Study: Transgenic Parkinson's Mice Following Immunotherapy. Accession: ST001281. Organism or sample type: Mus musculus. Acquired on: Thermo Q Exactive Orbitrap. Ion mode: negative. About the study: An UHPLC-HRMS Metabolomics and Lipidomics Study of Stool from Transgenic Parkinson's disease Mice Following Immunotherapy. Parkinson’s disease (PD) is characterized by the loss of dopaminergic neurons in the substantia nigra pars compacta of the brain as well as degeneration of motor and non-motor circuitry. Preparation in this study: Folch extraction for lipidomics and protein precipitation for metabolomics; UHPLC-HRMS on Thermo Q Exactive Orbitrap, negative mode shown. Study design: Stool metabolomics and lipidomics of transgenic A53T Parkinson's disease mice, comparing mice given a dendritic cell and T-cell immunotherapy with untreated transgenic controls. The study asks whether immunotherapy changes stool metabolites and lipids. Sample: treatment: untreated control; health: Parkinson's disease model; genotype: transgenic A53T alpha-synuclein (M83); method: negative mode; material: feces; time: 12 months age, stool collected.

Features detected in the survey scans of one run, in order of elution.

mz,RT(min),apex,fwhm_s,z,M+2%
823.818,4.15,1.4e4,16,-,-
521.035,4.15,1.3e4,5,-,-
248.927,4.16,3.1e4,5,-,-
385.014,4.16,2.5e4,7,-,-
384.872,4.16,2.2e4,5,-,-
378.893,4.16,1.6e4,14,-,-
514.853,4.18,2.6e4,247,-,-
248.935,4.18,2.2e4,34,-,-
248.990,4.18,1.8e4,5,-,-
384.887,4.18,1.6e4,5,-,-
870.764,4.18,1.4e4,3,-,-
1324.726,4.20,4.3e4,194,-,-
249.008,4.20,1.8e4,5,-,-
394.332,4.20,2.8e4,9,-,-
685.839,4.21,1.2e4,2,-,-
735.845,4.22,2.5e4,22,-,-
356.105,4.22,2.4e4,2,-,-
327.921,4.22,1.3e4,6,-,-
523.917,4.24,1.3e4,28,-,-
786.768,4.24,1.3e4,256,-,-
281.248,4.25,2.2e4,10,-,-
377.273,4.26,1.8e4,25,-,-
1067.752,4.26,1.3e4,8,-,-
494.159,4.26,1.3e4,7,-,-
1095.767,4.27,1.9e4,84,-,-
384.872,4.27,1.4e4,4,-,-
1036.797,4.27,1.3e4,16,-,-
249.016,4.27,1.4e4,6,-,-
727.803,4.27,1.4e4,7,-,-
249.003,4.28,4.7e4,4,-,-
385.018,4.28,3.3e4,7,-,-
521.041,4.28,1.7e4,4,-,-
384.894,4.28,1.6e4,41,-,-
212.944,4.28,1.5e4,4,-,-
227.015,4.28,1.3e4,4,-,-
1100.780,4.29,1.8e4,297,-,-
846.800,4.29,1.8e4,150,-,-
710.824,4.29,1.3e4,106,-,-
805.789,4.29,1.5e4,8,-,-
520.877,4.30,2.2e4,16,-,-
